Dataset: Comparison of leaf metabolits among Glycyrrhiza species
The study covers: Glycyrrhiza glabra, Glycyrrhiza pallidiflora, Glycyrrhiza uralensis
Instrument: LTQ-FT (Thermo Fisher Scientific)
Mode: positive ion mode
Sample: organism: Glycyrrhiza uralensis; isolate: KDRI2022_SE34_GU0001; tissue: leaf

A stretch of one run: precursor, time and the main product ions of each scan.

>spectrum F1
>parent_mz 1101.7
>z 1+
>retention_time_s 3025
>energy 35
Mass|INTENSITY
339.3|4
485.3|19
486.3|8
514.4|5
607.3|9
647.3|30
665.3|100
891.4|7
892.3|4
970.4|4
1043.4|18
1083.6|29
END

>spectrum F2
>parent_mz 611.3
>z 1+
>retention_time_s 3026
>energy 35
Mass|INTENSITY
195.2|13
196.1|7
236.1|6
366.3|11
367.2|6
368.2|6
369.2|10
397.3|35
398.3|75
399.3|40
436.3|7
437.2|14
438.2|7
448.2|37
449.2|100
450.2|58
578.2|19
579.3|22
END

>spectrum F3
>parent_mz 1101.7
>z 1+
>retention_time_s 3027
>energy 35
Mass|INTENSITY
339.3|6
485.3|21
486.3|8
504.3|5
607.4|10
647.3|32
665.3|100
745.3|4
891.5|8
892.4|4
970.5|6
1043.4|18
1083.6|30
END

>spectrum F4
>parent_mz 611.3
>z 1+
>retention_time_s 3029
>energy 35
Mass|INTENSITY
195.1|12
196.1|6
236.2|6
365.3|6
366.3|10
367.3|6
369.2|9
397.3|38
398.3|80
399.3|31
436.3|7
437.2|14
438.3|6
448.3|39
449.3|100
450.3|45
578.3|20
579.3|16
END

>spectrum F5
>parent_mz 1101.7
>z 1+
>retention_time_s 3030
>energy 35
Mass|INTENSITY
339.3|5
485.3|21
486.3|9
504.3|5
607.3|10
647.3|32
665.3|100
891.4|6
892.4|6
970.5|7
988.4|5
1043.4|19
1083.6|34
END

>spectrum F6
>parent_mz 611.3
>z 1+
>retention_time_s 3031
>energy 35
Mass|INTENSITY
195.1|13
196.1|7
236.2|7
366.3|10
368.2|6
369.3|9
397.3|40
398.3|76
399.3|29
436.2|8
437.2|13
438.2|5
448.2|41
449.2|100
450.3|40
578.2|24
579.3|13
593.3|5
END

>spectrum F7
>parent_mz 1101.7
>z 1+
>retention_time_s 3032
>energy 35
Mass|INTENSITY
339.2|5
485.4|18
486.3|7
504.3|4
607.3|10
647.3|28
665.3|100
891.4|7
892.3|6
970.5|5
1043.4|18
1083.5|26
END

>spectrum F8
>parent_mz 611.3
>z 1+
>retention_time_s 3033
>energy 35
Mass|INTENSITY
195.0|14
196.1|7
236.2|6
366.3|11
368.3|6
369.2|9
397.3|36
398.3|76
399.3|30
436.4|9
437.2|13
438.2|5
448.2|41
449.3|100
450.2|42
578.3|21
579.3|14
593.3|5
END

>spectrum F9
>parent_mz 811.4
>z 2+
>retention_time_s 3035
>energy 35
Mass|INTENSITY
666.1|12
680.1|47
681.0|9
722.7|12
736.6|100
737.5|14
788.2|17
789.1|4
793.3|7
794.1|4
801.7|6
1065.5|7
1066.5|4
1164.5|14
1165.5|11
1221.6|5
1222.6|4
END

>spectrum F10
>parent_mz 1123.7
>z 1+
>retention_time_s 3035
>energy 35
Mass|INTENSITY
994.6|7
1037.6|4
1065.6|100
1105.7|22
END

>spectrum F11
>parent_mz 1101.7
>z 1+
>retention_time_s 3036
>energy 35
Mass|INTENSITY
339.3|6
485.3|17
486.3|7
607.3|9
647.4|30
665.3|100
891.4|6
892.3|8
970.6|4
1043.6|15
1083.6|30
END

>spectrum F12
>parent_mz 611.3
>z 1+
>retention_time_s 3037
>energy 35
Mass|INTENSITY
195.1|13
196.1|9
236.2|6
366.3|12
367.2|6
368.3|7
369.2|9
397.3|36
398.3|80
399.3|32
436.2|8
437.2|14
438.2|5
448.2|38
449.2|100
450.2|45
578.3|21
579.3|16
END

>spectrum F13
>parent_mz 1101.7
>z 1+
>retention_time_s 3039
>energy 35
Mass|INTENSITY
339.2|6
485.3|19
486.3|9
504.3|4
607.3|11
647.3|31
665.3|100
891.4|6
892.4|7
970.4|6
988.5|5
1043.6|16
1083.6|33
END

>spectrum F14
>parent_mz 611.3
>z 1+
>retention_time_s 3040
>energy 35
Mass|INTENSITY
195.1|14
196.1|7
236.2|5
365.3|6
366.3|10
368.2|5
369.2|8
397.3|37
398.3|80
399.3|24
436.2|7
437.2|14
448.3|41
449.3|100
450.2|35
578.3|23
579.3|12
593.3|5
END

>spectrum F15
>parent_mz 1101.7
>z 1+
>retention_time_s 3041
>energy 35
Mass|INTENSITY
339.2|5
485.3|20
486.3|6
504.3|6
514.3|4
607.3|9
632.2|4
647.3|24
665.3|100
891.4|6
892.3|4
1043.5|19
1083.7|25
END

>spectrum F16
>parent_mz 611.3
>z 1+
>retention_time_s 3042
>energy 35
Mass|INTENSITY
195.1|13
196.1|7
236.1|6
365.2|5
366.2|10
367.3|6
368.3|6
369.2|11
397.3|40
398.3|74
399.3|30
436.2|7
437.2|15
448.3|42
449.3|100
450.2|42
578.2|23
579.3|13
END

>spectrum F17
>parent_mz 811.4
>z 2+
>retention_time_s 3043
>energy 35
Mass|INTENSITY
665.9|6
666.6|9
680.2|51
681.0|8
722.7|15
736.7|100
737.5|15
788.2|19
789.1|5
793.2|7
794.1|5
801.8|6
1065.5|7
1066.6|5
1164.5|15
1165.5|13
1221.6|6
1222.6|5
END

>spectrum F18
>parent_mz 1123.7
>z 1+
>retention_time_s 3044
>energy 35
Mass|INTENSITY
994.6|8
1037.7|5
1065.6|100
1105.7|24
END

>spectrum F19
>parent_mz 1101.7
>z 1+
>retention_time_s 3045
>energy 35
Mass|INTENSITY
339.3|4
485.3|17
486.2|7
504.3|4
607.4|9
647.3|30
665.3|100
891.4|6
892.3|5
970.5|5
988.5|4
1043.4|19
1083.6|27
END

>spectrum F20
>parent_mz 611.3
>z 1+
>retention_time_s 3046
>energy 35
Mass|INTENSITY
195.1|13
196.1|7
365.2|5
366.2|10
367.2|5
368.2|6
369.3|10
397.3|37
398.3|81
399.3|29
436.2|7
437.2|15
438.2|6
448.2|40
449.2|100
450.2|42
578.2|21
579.3|15
END

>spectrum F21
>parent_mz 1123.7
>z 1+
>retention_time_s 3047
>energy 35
Mass|INTENSITY
994.6|8
1065.6|100
1105.7|25
END

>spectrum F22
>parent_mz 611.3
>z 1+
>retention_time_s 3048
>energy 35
Mass|INTENSITY
195.1|12
196.1|6
236.2|6
365.3|5
366.3|11
368.3|5
369.3|9
397.3|37
398.3|81
399.3|17
436.2|7
437.2|13
448.3|42
449.2|100
450.2|24
578.2|26
579.3|8
593.3|5
END

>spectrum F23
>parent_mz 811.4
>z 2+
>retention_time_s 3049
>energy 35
Mass|INTENSITY
666.2|13
679.9|25
680.5|35
722.7|13
727.7|4
736.7|100
737.5|16
788.1|16
789.0|5
793.2|8
802.1|5
1065.5|6
1066.5|4
1164.5|14
1165.6|12
1221.6|5
1222.6|5
END

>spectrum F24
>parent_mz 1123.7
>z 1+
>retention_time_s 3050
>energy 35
Mass|INTENSITY
994.6|7
1065.6|100
1105.7|24
END

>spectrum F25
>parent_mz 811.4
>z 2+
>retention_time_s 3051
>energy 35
Mass|INTENSITY
666.3|14
680.2|57
681.1|11
722.7|12
736.7|100
737.5|29
788.0|7
788.6|16
793.2|5
794.1|8
801.7|5
1065.5|5
1066.5|5
1164.5|11
1165.6|15
1166.6|5
1221.6|5
1222.6|8
END

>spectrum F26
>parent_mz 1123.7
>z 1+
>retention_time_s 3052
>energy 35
Mass|INTENSITY
994.6|8
1037.6|4
1065.6|100
1105.7|24
END

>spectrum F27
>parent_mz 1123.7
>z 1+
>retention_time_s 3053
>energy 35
Mass|INTENSITY
994.6|7
1065.7|100
1105.7|24
END

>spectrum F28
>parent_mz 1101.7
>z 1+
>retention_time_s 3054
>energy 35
Mass|INTENSITY
339.2|5
485.3|16
486.2|6
504.3|4
607.3|10
647.4|26
665.3|100
891.3|6
892.4|5
970.5|5
1043.5|18
1083.6|27
END

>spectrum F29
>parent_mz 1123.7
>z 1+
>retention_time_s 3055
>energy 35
Mass|INTENSITY
994.6|8
1037.6|4
1065.6|100
1105.6|25
END

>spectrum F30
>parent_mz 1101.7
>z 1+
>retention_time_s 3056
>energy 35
Mass|INTENSITY
339.3|5
485.3|17
486.3|8
504.3|5
607.2|11
647.3|29
665.4|100
891.4|6
892.5|7
970.5|5
988.6|5
1043.4|17
1083.7|28
END

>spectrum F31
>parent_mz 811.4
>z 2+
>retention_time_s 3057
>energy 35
Mass|INTENSITY
666.2|14
680.2|49
681.1|9
722.7|13
736.7|100
737.5|18
788.2|17
793.2|7
794.0|5
801.8|5
1065.5|6
1066.5|5
1164.5|14
1165.5|12
1221.6|6
1222.6|5
END

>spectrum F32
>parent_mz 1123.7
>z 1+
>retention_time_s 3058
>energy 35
Mass|INTENSITY
994.6|8
1065.6|100
1105.7|24
END

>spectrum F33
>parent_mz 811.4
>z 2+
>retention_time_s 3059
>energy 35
Mass|INTENSITY
666.1|12
679.9|30
680.6|30
722.7|13
728.1|4
736.6|100
737.5|16
788.2|18
793.2|7
794.1|4
801.8|7
1065.5|7
1066.5|5
1164.5|16
1165.6|11
1221.6|6
1222.6|5
END

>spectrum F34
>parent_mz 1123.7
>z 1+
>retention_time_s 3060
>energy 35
Mass|INTENSITY
994.6|8
1065.7|100
1105.7|26
END

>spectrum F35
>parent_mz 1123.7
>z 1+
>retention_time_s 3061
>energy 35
Mass|INTENSITY
994.6|8
1065.6|100
1105.6|25
END

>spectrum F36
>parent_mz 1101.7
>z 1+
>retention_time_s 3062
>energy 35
Mass|INTENSITY
339.3|4
485.3|17
486.3|8
504.3|4
607.3|11
647.4|27
665.3|100
891.4|6
892.4|7
988.5|5
1043.5|18
1083.6|30
END

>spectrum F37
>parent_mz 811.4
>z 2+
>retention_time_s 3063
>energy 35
Mass|INTENSITY
666.2|15
680.2|55
681.0|8
722.8|14
727.9|6
736.7|100
737.5|27
788.2|19
789.0|5
793.2|6
794.1|8
801.8|5
1065.5|8
1066.5|5
1164.5|12
1165.5|16
1221.6|6
1222.6|6
END

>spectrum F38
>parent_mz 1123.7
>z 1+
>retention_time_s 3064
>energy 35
Mass|INTENSITY
994.6|7
1037.6|4
1065.6|100
1105.7|25
END

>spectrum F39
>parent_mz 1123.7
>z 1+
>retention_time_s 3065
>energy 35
Mass|INTENSITY
994.6|7
1037.7|4
1065.6|100
1105.6|25
END

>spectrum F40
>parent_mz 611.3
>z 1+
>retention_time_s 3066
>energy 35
Mass|INTENSITY
195.1|12
196.1|7
236.2|5
365.3|5
366.3|9
368.2|5
369.2|9
397.3|35
398.3|72
399.4|27
436.2|7
437.3|15
448.3|40
449.3|100
450.3|38
578.3|21
579.3|13
593.3|5
END

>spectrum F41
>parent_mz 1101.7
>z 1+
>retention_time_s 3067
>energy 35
Mass|INTENSITY
339.3|5
485.3|19
486.3|7
504.4|4
607.3|11
647.3|29
665.3|100
891.4|7
892.4|6
970.5|6
1043.4|18
1083.6|28
END

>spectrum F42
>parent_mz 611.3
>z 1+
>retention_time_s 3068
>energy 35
Mass|INTENSITY
195.1|13
196.2|7
236.2|6
365.3|6
366.3|10
368.2|6
369.2|10
397.2|38
398.3|82
399.3|26
436.3|7
437.2|12
448.2|40
449.2|100
450.2|39
578.3|22
579.3|12
593.4|5
END

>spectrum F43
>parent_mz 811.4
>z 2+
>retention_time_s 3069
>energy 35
Mass|INTENSITY
666.2|14
680.2|51
681.0|7
722.7|13
727.8|5
736.7|100
737.5|13
788.2|18
793.3|6
802.0|4
1065.5|8
1066.5|5
1164.6|15
1165.6|12
1221.6|6
1222.6|5
END

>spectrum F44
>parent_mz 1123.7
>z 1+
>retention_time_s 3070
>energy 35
Mass|INTENSITY
994.6|7
1037.7|4
1065.6|100
1105.7|24
END

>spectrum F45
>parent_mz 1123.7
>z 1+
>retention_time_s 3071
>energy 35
Mass|INTENSITY
994.6|7
1065.7|100
1105.7|23
END

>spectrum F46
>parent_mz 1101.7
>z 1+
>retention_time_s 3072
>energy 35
Mass|INTENSITY
485.3|18
486.3|7
607.4|9
647.3|31
665.3|100
891.6|8
892.5|5
970.5|5
1043.5|14
1083.5|27
END

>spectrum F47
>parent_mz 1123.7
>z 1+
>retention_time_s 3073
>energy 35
Mass|INTENSITY
994.6|7
1065.6|100
1105.7|24
END

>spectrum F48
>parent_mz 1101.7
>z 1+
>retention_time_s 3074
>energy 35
Mass|INTENSITY
339.3|6
485.3|18
486.3|8
504.3|5
607.4|11
647.3|30
665.3|100
891.4|7
892.4|6
970.4|5
988.5|5
1043.5|19
1083.6|30
END

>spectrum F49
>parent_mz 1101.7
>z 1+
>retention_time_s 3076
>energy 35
Mass|INTENSITY
339.2|4
485.2|17
486.2|7
504.3|5
514.3|4
607.3|10
647.3|29
665.3|100
891.5|6
892.4|8
970.4|5
1043.5|15
1083.6|28
END

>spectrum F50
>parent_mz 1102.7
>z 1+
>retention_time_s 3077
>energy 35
Mass|INTENSITY
339.2|6
485.3|21
486.2|13
504.3|4
607.3|10
647.3|30
648.3|10
665.3|100
666.3|28
891.4|6
892.4|9
970.5|4
1043.4|17
1044.4|7
1083.6|24
1084.6|21
END

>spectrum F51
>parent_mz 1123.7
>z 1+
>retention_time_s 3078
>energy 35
Mass|INTENSITY
994.6|8
1037.6|5
1065.6|100
1095.7|4
1105.6|26
END

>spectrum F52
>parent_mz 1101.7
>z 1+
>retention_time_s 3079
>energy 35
Mass|INTENSITY
339.2|5
485.3|18
486.3|8
607.3|9
647.3|25
665.3|100
891.4|6
892.4|7
970.5|6
1043.5|16
1083.6|28
END

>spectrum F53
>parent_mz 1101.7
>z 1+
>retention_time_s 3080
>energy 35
Mass|INTENSITY
339.2|6
485.3|18
486.3|8
504.3|4
607.4|9
647.3|28
665.3|100
891.3|7
892.4|7
970.5|6
988.5|4
1043.4|18
1083.6|29
END

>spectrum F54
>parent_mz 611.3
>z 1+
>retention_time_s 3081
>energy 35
Mass|INTENSITY
195.1|15
196.1|7
236.2|6
365.3|6
366.2|12
368.2|6
369.2|10
397.3|38
398.3|85
399.3|33
436.2|7
437.2|15
448.3|48
449.3|100
450.3|41
578.3|26
579.3|15
593.3|6
END

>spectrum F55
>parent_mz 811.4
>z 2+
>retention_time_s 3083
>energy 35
Mass|INTENSITY
666.2|14
680.1|46
681.0|11
722.4|5
723.1|9
736.7|100
737.5|19
788.2|19
789.0|4
793.3|6
794.0|5
801.7|4
1065.5|6
1066.5|5
1164.5|13
1165.5|13
1221.5|6
1222.6|5
END

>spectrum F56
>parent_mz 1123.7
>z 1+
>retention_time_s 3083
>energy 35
Mass|INTENSITY
994.6|7
1037.6|4
1065.7|100
1105.7|25
END

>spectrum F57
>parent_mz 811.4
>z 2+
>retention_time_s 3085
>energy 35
Mass|INTENSITY
665.9|4
666.6|10
680.2|52
680.9|11
722.8|15
736.7|100
737.5|22
787.8|6
788.6|16
793.3|7
794.1|6
801.8|5
1065.5|6
1066.5|6
1164.5|14
1165.5|13
1221.6|6
1222.6|6
END

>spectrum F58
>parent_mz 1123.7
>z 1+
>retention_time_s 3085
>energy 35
Mass|INTENSITY
994.6|8
1065.6|100
1105.6|24
END

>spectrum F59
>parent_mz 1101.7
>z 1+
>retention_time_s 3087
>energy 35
Mass|INTENSITY
339.2|6
485.3|22
486.3|8
504.3|4
607.3|10
647.4|30
665.3|100
891.4|6
892.4|6
970.5|6
1043.5|16
1083.6|31
END

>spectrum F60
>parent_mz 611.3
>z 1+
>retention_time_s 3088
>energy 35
Mass|INTENSITY
195.1|14
196.1|7
365.2|5
366.3|11
368.2|5
369.3|10
397.3|36
398.3|77
399.3|32
436.2|7
437.2|12
438.3|6
448.3|38
449.3|100
450.2|43
578.2|22
579.3|15
593.3|5
END

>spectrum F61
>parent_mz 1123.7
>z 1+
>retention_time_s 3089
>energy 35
Mass|INTENSITY
994.6|8
1037.7|4
1065.6|100
1105.6|24
END

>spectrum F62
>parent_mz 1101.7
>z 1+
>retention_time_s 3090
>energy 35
Mass|INTENSITY
339.3|6
485.3|19
486.2|8
504.3|5
607.3|10
647.3|29
665.3|100
891.4|7
892.4|6
970.5|4
988.5|5
1043.4|17
1083.5|27
END

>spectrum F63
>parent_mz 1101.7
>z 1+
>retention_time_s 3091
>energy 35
Mass|INTENSITY
339.2|5
485.3|18
486.2|7
504.3|6
607.3|10
647.3|31
665.3|100
891.4|6
892.3|5
970.4|6
1043.4|16
1083.6|29
END

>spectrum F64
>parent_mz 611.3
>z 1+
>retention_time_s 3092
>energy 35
Mass|INTENSITY
195.1|13
196.1|8
365.2|6
366.3|11
367.3|6
368.3|6
369.2|7
397.2|33
398.2|73
399.3|40
436.2|7
437.2|14
438.3|6
448.3|36
449.3|100
450.3|57
578.3|15
579.3|20
END

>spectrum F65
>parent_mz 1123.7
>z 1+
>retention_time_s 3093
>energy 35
Mass|INTENSITY
994.6|7
1065.6|100
1105.7|24
END

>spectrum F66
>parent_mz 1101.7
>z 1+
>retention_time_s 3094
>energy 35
Mass|INTENSITY
339.3|7
485.3|17
486.3|7
504.3|6
607.4|12
647.4|26
665.3|100
891.3|6
892.3|6
970.6|5
1043.4|19
1083.6|30
END

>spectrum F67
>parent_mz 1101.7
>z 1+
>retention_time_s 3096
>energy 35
Mass|INTENSITY
339.2|6
485.3|18
486.2|8
504.3|5
607.3|9
647.3|30
665.3|100
891.4|7
892.5|5
970.5|5
988.5|4
1043.4|20
1083.6|28
END

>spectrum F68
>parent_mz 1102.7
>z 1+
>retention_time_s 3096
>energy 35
Mass|INTENSITY
339.2|7
485.3|20
486.3|17
607.3|7
608.4|4
647.3|27
648.3|9
665.3|100
666.4|38
891.5|6
892.5|11
970.5|5
1043.4|12
1044.6|11
1083.6|18
1084.6|32
END

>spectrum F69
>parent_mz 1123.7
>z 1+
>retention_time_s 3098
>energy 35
Mass|INTENSITY
994.6|8
1065.6|100
1105.6|24
END

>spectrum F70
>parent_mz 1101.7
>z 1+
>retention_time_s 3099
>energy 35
Mass|INTENSITY
339.1|6
485.3|18
486.3|8
607.3|11
647.3|29
665.3|100
891.4|7
892.4|6
970.6|5
1043.5|18
1083.6|29
END

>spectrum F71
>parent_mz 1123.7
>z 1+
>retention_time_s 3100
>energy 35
Mass|INTENSITY
994.6|8
1037.6|4
1065.6|100
1105.7|24
END

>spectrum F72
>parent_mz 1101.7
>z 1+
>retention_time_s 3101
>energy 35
Mass|INTENSITY
339.2|5
485.3|17
486.2|8
607.3|9
647.3|30
665.3|100
891.4|5
892.4|6
970.5|4
1043.5|20
1083.6|26
END

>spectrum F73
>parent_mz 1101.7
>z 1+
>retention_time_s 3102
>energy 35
Mass|INTENSITY
339.2|5
485.3|20
486.3|8
504.3|5
607.4|11
647.4|30
665.3|100
891.4|7
892.3|6
970.5|6
988.5|5
1043.4|17
1083.6|31
END

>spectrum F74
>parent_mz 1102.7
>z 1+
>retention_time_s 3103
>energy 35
Mass|INTENSITY
339.2|7
485.3|23
486.3|14
504.3|5
607.3|10
608.4|4
647.3|29
648.3|14
665.3|100
666.4|44
891.4|6
892.4|11
970.5|4
971.5|4
1043.4|14
1044.4|10
1083.6|20
1084.6|27
END
